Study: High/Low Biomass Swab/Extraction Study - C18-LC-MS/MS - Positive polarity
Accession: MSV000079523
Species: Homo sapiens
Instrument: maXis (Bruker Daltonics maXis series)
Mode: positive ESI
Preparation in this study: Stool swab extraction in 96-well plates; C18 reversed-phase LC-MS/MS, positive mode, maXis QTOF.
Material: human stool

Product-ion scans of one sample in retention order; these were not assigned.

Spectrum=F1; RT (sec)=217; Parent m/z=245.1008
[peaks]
- 84.9597 (34)
- 115.0407 (37)
- 118.0974 (53)
- 146.1489 (44)
- 153.0941 (46)
- 172.1000 (33)
- 184.0749 (46)
- 186.0113 (52)
- 186.1115 (100)
- 186.9099 (43)
- 199.0611 (48)
- 204.0429 (39)
- 225.0508 (60)
- 227.1285 (46)
- 227.2334 (38)
- 229.0622 (35)
- 232.1236 (46)
- 245.1030 (74)

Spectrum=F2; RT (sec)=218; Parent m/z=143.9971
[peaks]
- 84.9618 (63)
- 98.9730 (56)
- 103.9574 (44)
- 117.9786 (35)
- 122.0164 (47)
- 125.9904 (35)
- 142.0488 (56)
- 143.9978 (100)

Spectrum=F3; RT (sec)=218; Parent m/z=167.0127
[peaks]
- 82.0222 (45)
- 84.9606 (63)
- 119.9585 (45)
- 124.0855 (64)
- 125.0815 (52)
- 125.9874 (58)
- 135.0520 (59)
- 138.0537 (60)
- 139.0530 (75)
- 143.9965 (100)
- 145.0142 (53)
- 146.0167 (54)
- 149.0971 (39)
- 151.0957 (39)
- 155.0610 (61)
- 162.0022 (44)
- 162.0858 (58)
- 164.0585 (55)

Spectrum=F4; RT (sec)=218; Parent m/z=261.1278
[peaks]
- 101.0608 (14)
- 139.0365 (17)
- 141.0860 (11)
- 143.9970 (23)
- 162.0087 (16)
- 166.9487 (19)
- 180.0270 (16)
- 192.9791 (11)
- 201.0408 (12)
- 202.1078 (14)
- 203.0316 (12)
- 203.1068 (13)
- 204.0259 (14)
- 218.0875 (13)
- 222.0099 (10)
- 238.0403 (15)
- 248.0075 (15)
- 261.1306 (100)

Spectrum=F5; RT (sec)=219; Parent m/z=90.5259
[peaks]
- 75.0104 (10)
- 79.0168 (28)
- 81.0133 (10)
- 87.0079 (13)
- 88.0228 (100)
- 89.0242 (8)

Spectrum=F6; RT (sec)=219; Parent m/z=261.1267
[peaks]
- 105.0345 (15)
- 143.9984 (16)
- 148.0780 (15)
- 160.9815 (15)
- 162.1009 (12)
- 179.0625 (19)
- 186.1116 (16)
- 190.0351 (20)
- 203.0346 (28)
- 204.1082 (17)
- 207.0615 (16)
- 209.1494 (12)
- 221.0475 (18)
- 235.1564 (20)
- 238.0310 (15)
- 243.0541 (16)
- 244.1308 (22)
- 261.1274 (100)

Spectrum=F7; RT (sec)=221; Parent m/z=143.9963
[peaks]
- 91.0314 (45)
- 99.0422 (15)
- 102.9685 (44)
- 103.9533 (66)
- 104.0086 (34)
- 121.0038 (69)
- 122.0163 (58)
- 125.0948 (49)
- 125.9890 (40)
- 126.9898 (34)
- 140.0276 (39)
- 140.9749 (66)
- 143.9969 (100)

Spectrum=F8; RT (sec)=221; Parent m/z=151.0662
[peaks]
- 82.0168 (57)
- 107.0491 (36)
- 108.0264 (56)
- 109.0268 (50)
- 109.0476 (65)
- 110.0057 (43)
- 116.9959 (66)
- 127.0324 (46)
- 127.9888 (49)
- 128.0210 (62)
- 128.0496 (45)
- 129.0301 (64)
- 131.0547 (58)
- 137.0505 (41)
- 140.0440 (48)
- 140.9820 (66)
- 151.0639 (100)

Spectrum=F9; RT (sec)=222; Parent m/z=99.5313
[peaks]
- 79.0162 (70)
- 87.0060 (100)
- 88.0213 (88)
- 96.0108 (88)
- 97.0291 (88)

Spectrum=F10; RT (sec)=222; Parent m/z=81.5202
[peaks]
- 79.0168 (100)
- 79.5189 (16)

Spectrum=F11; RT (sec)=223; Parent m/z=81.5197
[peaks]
- 75.1172 (17)
- 79.0182 (100)

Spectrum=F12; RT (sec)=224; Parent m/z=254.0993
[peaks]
- 87.0413 (24)
- 141.0151 (21)
- 143.9889 (19)
- 153.1236 (30)
- 156.8808 (19)
- 158.0411 (31)
- 171.9878 (31)
- 172.0951 (100)
- 175.1204 (21)
- 194.0882 (30)
- 195.0005 (22)
- 212.9650 (17)
- 215.0241 (12)
- 219.0397 (29)
- 223.2053 (27)
- 232.9998 (21)
- 236.1208 (34)
- 254.0974 (70)

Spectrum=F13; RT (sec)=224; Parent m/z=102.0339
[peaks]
- 79.0173 (100)
- 79.1081 (3)
- 80.0926 (3)
- 84.9560 (11)
- 88.0232 (82)
- 88.1074 (5)
- 91.0257 (10)
- 97.0291 (28)
- 98.0377 (8)
- 100.0301 (15)

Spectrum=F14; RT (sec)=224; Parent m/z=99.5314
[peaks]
- 77.9979 (26)
- 79.0179 (41)
- 82.0096 (20)
- 87.0060 (28)
- 87.9190 (5)
- 89.0636 (6)
- 97.0089 (26)
- 97.0302 (100)

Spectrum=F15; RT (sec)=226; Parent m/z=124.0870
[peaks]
- 84.9579 (44)
- 90.9575 (44)
- 108.0864 (25)
- 109.0352 (65)
- 112.0247 (49)
- 124.0886 (100)

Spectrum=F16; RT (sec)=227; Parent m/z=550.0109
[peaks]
- 115.9553 (45)
- 133.9706 (41)
- 160.9916 (45)
- 166.9411 (42)
- 243.9508 (45)
- 332.6591 (45)
- 395.9809 (42)
- 439.0157 (59)
- 458.9962 (43)
- 463.3726 (45)
- 519.0045 (41)
- 522.2233 (44)
- 527.4974 (54)
- 527.5031 (100)
- 533.5058 (45)
- 538.4769 (43)
- 538.5231 (45)
- 541.0359 (43)

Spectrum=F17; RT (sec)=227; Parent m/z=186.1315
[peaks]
- 77.0090 (19)
- 97.9885 (23)
- 99.0661 (23)
- 125.9859 (12)
- 127.9732 (11)
- 145.1033 (60)
- 146.0312 (11)
- 153.9711 (14)
- 161.9922 (11)
- 162.0124 (16)
- 163.1145 (100)
- 164.1155 (41)
- 165.0277 (14)
- 167.1081 (12)
- 181.1234 (23)
- 181.1732 (16)
- 182.1256 (25)
- 186.1297 (44)

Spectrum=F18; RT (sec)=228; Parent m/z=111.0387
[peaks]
- 79.0162 (47)
- 87.0034 (31)
- 88.0246 (93)
- 96.0128 (20)
- 97.0285 (100)
- 98.9849 (20)
- 99.0152 (35)
- 100.0321 (30)
- 109.0414 (34)
- 111.0394 (26)

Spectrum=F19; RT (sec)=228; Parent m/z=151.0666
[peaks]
- 107.9562 (50)
- 110.0103 (100)
- 113.0027 (7)
- 116.9702 (43)
- 128.0182 (56)
- 128.0542 (80)
- 132.0034 (51)
- 137.0580 (57)
- 140.0586 (74)

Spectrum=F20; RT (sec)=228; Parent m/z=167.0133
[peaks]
- 76.9445 (31)
- 84.9585 (66)
- 97.1010 (28)
- 105.0346 (23)
- 121.0761 (37)
- 124.0857 (63)
- 125.9860 (100)
- 126.9496 (22)
- 129.0121 (20)
- 142.9650 (24)
- 143.9932 (89)
- 144.9592 (24)
- 145.8343 (23)
- 149.0863 (33)
- 151.0054 (18)
- 151.9940 (18)
- 154.0427 (27)
- 163.0235 (28)

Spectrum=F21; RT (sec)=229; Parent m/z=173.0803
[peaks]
- 87.0449 (26)
- 131.9324 (19)
- 132.0032 (25)
- 137.0928 (21)
- 143.9984 (19)
- 146.0719 (16)
- 149.9394 (17)
- 150.0173 (50)
- 151.0150 (29)
- 155.1024 (21)
- 160.9940 (22)
- 173.0801 (100)

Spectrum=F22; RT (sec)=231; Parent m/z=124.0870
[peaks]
- 97.0362 (53)
- 97.9904 (30)
- 100.9887 (22)
- 107.0100 (24)
- 124.0877 (100)

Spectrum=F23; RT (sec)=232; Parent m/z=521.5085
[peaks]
- 172.1025 (23)
- 221.0127 (29)
- 229.9386 (23)
- 233.0756 (24)
- 251.0601 (24)
- 277.0302 (29)
- 332.1768 (36)
- 395.4823 (25)
- 398.4651 (24)
- 406.9794 (23)
- 474.9695 (27)
- 498.4903 (32)
- 498.5492 (24)
- 498.9893 (59)
- 500.4863 (28)
- 503.2124 (23)
- 507.4966 (100)
- 507.5702 (27)

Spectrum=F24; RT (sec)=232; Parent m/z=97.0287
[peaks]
- 77.9997 (68)
- 84.0130 (69)
- 88.0048 (62)
- 88.0253 (100)

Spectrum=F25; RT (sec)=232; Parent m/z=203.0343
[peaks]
- 84.9597 (15)
- 88.0756 (15)
- 125.0970 (14)
- 130.0856 (37)
- 136.9625 (18)
- 140.0017 (22)
- 143.9980 (100)
- 160.9638 (22)
- 160.9814 (19)
- 162.0072 (39)
- 164.0050 (18)
- 179.9816 (16)
- 180.9591 (15)
- 181.1089 (20)
- 184.9715 (15)
- 187.9906 (16)
- 197.0106 (18)
- 201.1056 (27)

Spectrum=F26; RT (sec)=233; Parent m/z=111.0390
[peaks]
- 77.9962 (29)
- 79.0195 (27)
- 87.0042 (39)
- 88.0224 (100)
- 91.0257 (70)
- 97.0277 (34)
- 99.0165 (46)

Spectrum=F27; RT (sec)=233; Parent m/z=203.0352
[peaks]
- 84.9578 (42)
- 94.8997 (34)
- 97.9904 (38)
- 113.0978 (55)
- 130.0892 (34)
- 134.0395 (35)
- 142.9767 (36)
- 143.9978 (100)
- 152.0184 (42)
- 162.0032 (63)
- 163.0113 (36)
- 163.0312 (37)
- 163.9337 (47)
- 168.0963 (36)
- 173.0768 (38)
- 178.9588 (36)
- 185.0364 (35)
- 196.0458 (40)

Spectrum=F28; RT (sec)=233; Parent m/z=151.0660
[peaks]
- 84.9596 (74)
- 89.0598 (78)
- 89.0748 (95)
- 110.0089 (69)
- 123.9655 (32)
- 128.0181 (48)
- 129.0143 (63)
- 131.0525 (97)
- 133.9728 (51)
- 134.9387 (55)
- 136.9462 (60)
- 137.0602 (100)
- 138.9099 (36)
- 139.0435 (100)
- 139.8841 (38)
- 140.1711 (44)
- 143.0956 (30)
- 149.0656 (81)

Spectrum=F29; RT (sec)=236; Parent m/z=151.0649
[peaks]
- 90.8986 (35)
- 100.0221 (27)
- 101.0320 (36)
- 107.0130 (50)
- 114.0342 (47)
- 119.0434 (41)
- 128.0217 (100)
- 128.0457 (26)
- 132.0032 (56)
- 133.9704 (29)
- 134.0740 (35)
- 134.9802 (27)
- 138.0512 (29)
- 140.0611 (74)
- 143.9936 (29)
- 144.9878 (35)
- 146.0238 (46)
- 149.0644 (41)

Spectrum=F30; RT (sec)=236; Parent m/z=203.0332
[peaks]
- 83.0807 (47)
- 84.9614 (48)
- 86.9540 (49)
- 98.9888 (50)
- 116.0044 (60)
- 117.0001 (77)
- 119.9562 (39)
- 139.0739 (41)
- 143.9950 (100)
- 145.0141 (70)
- 147.0057 (60)
- 162.0050 (60)
- 169.1263 (41)
- 185.0579 (58)
- 189.1289 (62)
- 191.0946 (53)
- 199.1479 (53)
- 200.1002 (42)

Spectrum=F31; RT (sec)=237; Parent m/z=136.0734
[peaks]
- 113.0406 (79)
- 126.0215 (77)
- 133.9773 (100)

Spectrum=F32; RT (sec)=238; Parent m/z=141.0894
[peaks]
- 81.0079 (80)
- 82.0286 (100)
- 98.9532 (41)
- 98.9730 (66)
- 116.9679 (67)
- 123.0418 (54)
- 125.0703 (46)
- 129.0345 (45)
- 134.9756 (53)

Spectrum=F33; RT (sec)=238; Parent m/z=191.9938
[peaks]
- 87.0468 (44)
- 95.0837 (58)
- 105.9596 (53)
- 125.0703 (44)
- 133.9704 (54)
- 137.1300 (45)
- 139.9839 (55)
- 146.0238 (49)
- 150.9075 (41)
- 150.9734 (56)
- 163.0362 (55)
- 167.9742 (100)
- 168.9764 (46)
- 169.0462 (43)
- 169.9625 (54)
- 169.9884 (49)
- 174.0694 (41)
- 178.0423 (63)

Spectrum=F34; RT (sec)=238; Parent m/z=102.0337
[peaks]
- 79.0192 (57)
- 82.0204 (9)
- 84.9578 (9)
- 86.9282 (4)
- 86.9912 (4)
- 87.9973 (8)
- 88.0229 (100)
- 91.0292 (11)
- 97.0270 (30)
- 97.0457 (10)
- 98.0278 (13)
- 98.8919 (7)
- 100.0344 (16)

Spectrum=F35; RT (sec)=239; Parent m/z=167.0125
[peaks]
- 84.9628 (34)
- 89.0692 (34)
- 117.0260 (37)
- 124.0846 (78)
- 125.0437 (45)
- 125.9841 (94)
- 126.9876 (41)
- 128.0158 (46)
- 131.0252 (52)
- 140.0582 (38)
- 143.9962 (65)
- 145.0094 (55)
- 147.0420 (44)
- 148.0587 (38)
- 155.0387 (57)
- 156.0305 (30)
- 162.0022 (38)
- 163.0292 (100)

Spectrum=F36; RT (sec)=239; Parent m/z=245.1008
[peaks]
- 87.0450 (37)
- 144.9914 (36)
- 161.0622 (39)
- 168.9559 (37)
- 171.0140 (27)
- 176.9299 (38)
- 186.1108 (45)
- 187.0540 (35)
- 194.0257 (44)
- 198.1924 (27)
- 201.0605 (33)
- 202.9708 (31)
- 214.7560 (25)
- 220.9950 (25)
- 221.0423 (25)
- 222.0366 (35)
- 223.0925 (40)
- 245.1027 (100)

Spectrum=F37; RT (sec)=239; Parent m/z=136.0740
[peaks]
- 91.0522 (31)
- 115.9981 (34)
- 118.0823 (49)
- 124.0319 (43)
- 125.0348 (49)
- 126.0461 (57)
- 126.0662 (42)
- 136.0756 (100)

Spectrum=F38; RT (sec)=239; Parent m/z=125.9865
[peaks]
- 84.9591 (100)
- 106.0395 (28)
- 106.9402 (36)
- 114.0183 (33)

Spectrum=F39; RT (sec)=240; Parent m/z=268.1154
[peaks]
- 85.1027 (49)
- 95.0838 (42)
- 125.0592 (51)
- 125.1348 (41)
- 135.0473 (57)
- 148.0297 (60)
- 172.0947 (46)
- 186.1154 (100)
- 187.1111 (48)
- 193.0095 (41)
- 201.0661 (35)
- 208.0382 (51)
- 210.0504 (60)
- 222.0247 (53)
- 227.1374 (47)
- 255.0991 (36)
- 264.0066 (40)
- 268.1182 (40)

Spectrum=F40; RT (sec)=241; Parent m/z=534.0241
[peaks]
- 209.0776 (58)
- 233.0817 (64)
- 340.2112 (60)
- 433.1242 (58)
- 433.9315 (55)
- 445.2780 (65)
- 450.5503 (59)
- 454.5090 (72)
- 455.0100 (70)
- 455.2299 (57)
- 455.5142 (56)
- 504.1807 (56)
- 508.6638 (78)
- 511.0104 (100)
- 511.5112 (57)
- 512.0009 (60)
- 518.9886 (56)
- 532.1013 (54)

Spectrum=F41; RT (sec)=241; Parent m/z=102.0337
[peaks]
- 79.0172 (97)
- 81.9970 (13)
- 85.0642 (9)
- 88.0234 (100)
- 91.0029 (10)
- 97.0279 (17)
- 97.0990 (2)

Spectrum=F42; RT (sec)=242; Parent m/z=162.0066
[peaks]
- 101.0348 (60)
- 110.0360 (40)
- 110.9346 (34)
- 116.0023 (34)
- 121.9746 (35)
- 128.0440 (45)
- 139.9797 (100)
- 140.1288 (35)
- 144.0024 (68)
- 145.1004 (32)
- 149.0619 (41)
- 151.0648 (59)
- 152.0356 (40)
- 156.8411 (38)
- 158.0111 (37)
- 159.0199 (56)
- 160.0620 (44)
- 162.0047 (52)

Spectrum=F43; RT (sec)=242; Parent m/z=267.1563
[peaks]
- 99.1353 (75)
- 100.9868 (65)
- 101.0588 (68)
- 139.9829 (92)
- 156.0603 (68)
- 169.0308 (72)
- 172.0947 (63)
- 174.9967 (61)
- 186.1144 (69)
- 189.0552 (73)
- 202.1049 (84)
- 219.0456 (84)
- 233.1849 (59)
- 249.1077 (95)
- 249.1390 (72)
- 254.2995 (71)
- 255.0261 (100)
- 267.1570 (88)

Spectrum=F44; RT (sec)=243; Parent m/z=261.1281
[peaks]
- 86.0978 (16)
- 103.0472 (13)
- 105.0325 (16)
- 114.9938 (15)
- 116.0002 (20)
- 151.9277 (18)
- 154.9075 (13)
- 162.0199 (11)
- 178.9960 (13)
- 184.9498 (14)
- 198.9657 (12)
- 201.1281 (13)
- 215.8967 (21)
- 220.0207 (14)
- 240.0444 (18)
- 243.1192 (12)
- 255.1308 (14)
- 261.1289 (100)

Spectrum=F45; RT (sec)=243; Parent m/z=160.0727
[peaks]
- 97.9688 (92)
- 97.9924 (62)
- 98.9750 (100)
- 101.9459 (67)
- 107.0533 (74)
- 116.9701 (57)
- 118.9242 (95)
- 134.9896 (66)
- 141.0906 (69)
- 141.9776 (66)
- 142.9740 (90)

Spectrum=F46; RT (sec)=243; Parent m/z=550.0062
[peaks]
- 105.0325 (61)
- 160.9991 (63)
- 272.8861 (53)
- 273.9085 (58)
- 303.8967 (59)
- 319.1888 (60)
- 328.9668 (66)
- 338.1144 (52)
- 340.3468 (60)
- 343.0996 (52)
- 350.9811 (55)
- 353.1187 (56)
- 481.0445 (73)
- 509.9155 (55)
- 526.9896 (60)
- 528.0122 (100)
- 533.2346 (54)
- 537.4852 (64)

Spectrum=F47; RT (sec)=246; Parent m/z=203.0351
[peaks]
- 101.0580 (58)
- 111.1189 (50)
- 114.9682 (51)
- 117.9807 (48)
- 119.0087 (54)
- 134.9387 (48)
- 143.9973 (95)
- 144.0996 (100)
- 158.0535 (69)
- 160.0267 (69)
- 160.9410 (42)
- 162.0092 (55)
- 162.1084 (52)
- 164.9917 (48)
- 181.0660 (57)
- 183.0565 (60)
- 186.1170 (43)
- 197.0157 (45)

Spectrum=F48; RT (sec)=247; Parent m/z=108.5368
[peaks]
- 77.9979 (54)
- 87.0075 (40)
- 88.0253 (31)
- 97.0319 (46)
- 101.9441 (38)
- 106.0354 (100)

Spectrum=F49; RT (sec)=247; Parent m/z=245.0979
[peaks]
- 101.0628 (54)
- 115.9766 (68)
- 126.9831 (75)
- 144.0032 (54)
- 144.1010 (57)
- 150.1027 (58)
- 153.0006 (64)
- 156.9831 (54)
- 160.9814 (58)
- 165.1655 (62)
- 172.1009 (90)
- 192.9404 (74)
- 202.9991 (87)
- 205.9358 (100)
- 212.1476 (82)
- 221.0393 (57)
- 227.1973 (54)
- 228.1003 (76)

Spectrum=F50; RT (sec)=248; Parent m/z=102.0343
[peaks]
- 79.0179 (43)
- 81.0635 (3)
- 81.8800 (7)
- 82.0042 (5)
- 84.9597 (11)
- 84.9871 (12)
- 88.0229 (100)
- 88.0947 (4)
- 89.0204 (16)
- 91.0266 (50)
- 97.0293 (46)
- 97.9924 (13)
- 99.8651 (5)
- 100.0302 (14)

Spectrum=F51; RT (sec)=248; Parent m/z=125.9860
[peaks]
- 83.9784 (67)
- 84.0604 (45)
- 84.9590 (100)
- 97.0343 (54)
- 97.9904 (31)
- 106.0435 (64)
- 107.0903 (52)
- 110.0381 (46)
- 110.0589 (46)
- 124.0474 (53)
- 125.9847 (96)

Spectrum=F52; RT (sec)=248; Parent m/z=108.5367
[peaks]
- 79.0391 (80)
- 79.0709 (58)
- 86.0056 (68)
- 87.0023 (100)
- 97.0274 (82)
- 97.9943 (47)
- 106.0087 (92)

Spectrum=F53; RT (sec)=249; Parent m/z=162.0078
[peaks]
- 84.9590 (65)
- 102.9664 (17)
- 105.0345 (71)
- 120.0151 (67)
- 121.9680 (49)
- 132.0832 (62)
- 138.0606 (17)
- 138.9896 (87)
- 139.9927 (100)
- 140.0605 (65)
- 144.0013 (76)
- 145.1075 (77)
- 146.9503 (55)
- 151.0394 (76)
- 151.0639 (94)
- 153.9513 (60)
- 160.0670 (77)
- 162.0085 (45)

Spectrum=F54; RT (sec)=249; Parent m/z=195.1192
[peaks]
- 95.0585 (35)
- 123.0860 (40)
- 127.9753 (65)
- 135.1120 (13)
- 136.0739 (100)
- 137.0812 (46)
- 138.0583 (54)
- 138.0910 (19)
- 150.0904 (62)
- 157.0304 (66)
- 162.7977 (18)
- 177.0912 (40)
- 193.0508 (34)

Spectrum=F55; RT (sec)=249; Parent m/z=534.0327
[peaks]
- 232.0477 (53)
- 303.8863 (71)
- 325.0085 (49)
- 350.1100 (51)
- 351.9688 (54)
- 421.9875 (69)
- 427.4986 (52)
- 433.9437 (60)
- 436.0295 (54)
- 443.5008 (83)
- 449.2303 (64)
- 455.5098 (56)
- 464.0187 (100)
- 471.9152 (57)
- 511.0254 (49)
- 511.4610 (49)
- 511.5734 (50)
- 529.8516 (63)

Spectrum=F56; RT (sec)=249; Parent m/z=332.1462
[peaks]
- 112.9921 (40)
- 149.0571 (100)
- 169.9211 (70)
- 177.0092 (40)
- 177.0303 (56)
- 195.9428 (42)
- 198.8899 (56)
- 212.0664 (44)
- 219.0691 (65)
- 233.0665 (47)
- 241.9765 (42)
- 245.1165 (39)
- 258.0768 (46)
- 269.9905 (58)
- 273.1686 (53)
- 274.0598 (41)
- 301.0406 (45)
- 307.2191 (51)

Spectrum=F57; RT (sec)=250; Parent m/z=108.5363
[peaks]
- 86.9986 (19)
- 97.0275 (74)
- 98.0121 (100)
- 106.0251 (97)

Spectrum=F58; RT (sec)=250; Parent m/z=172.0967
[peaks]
- 87.0437 (62)
- 88.9548 (57)
- 91.0560 (66)
- 95.0876 (56)
- 114.0885 (56)
- 115.0940 (73)
- 125.0948 (44)
- 127.9865 (43)
- 131.0820 (53)
- 131.1025 (49)
- 131.9279 (66)
- 132.0010 (100)
- 132.9850 (59)
- 133.9704 (61)
- 138.9544 (58)
- 140.0534 (77)
- 150.0156 (44)
- 172.0929 (96)

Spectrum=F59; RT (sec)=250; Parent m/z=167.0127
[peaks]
- 84.9585 (50)
- 84.9835 (35)
- 104.9123 (18)
- 124.0875 (35)
- 125.9885 (100)
- 128.0180 (23)
- 134.0418 (33)
- 136.0171 (29)
- 141.9634 (13)
- 143.9578 (19)
- 143.9967 (63)
- 145.0070 (13)
- 149.9516 (29)
- 152.0748 (30)
- 160.9965 (28)
- 162.0052 (62)
- 164.0049 (23)

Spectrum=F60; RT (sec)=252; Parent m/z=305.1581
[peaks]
- 91.0522 (27)
- 97.9923 (41)
- 115.9552 (32)
- 173.9671 (23)
- 184.0747 (37)
- 190.9488 (27)
- 213.0925 (48)
- 232.8570 (38)
- 235.0801 (26)
- 238.0401 (30)
- 238.0861 (27)
- 240.8829 (35)
- 244.1773 (25)
- 257.8372 (32)
- 261.1777 (28)
- 269.1319 (25)
- 282.8847 (32)
- 305.1578 (100)
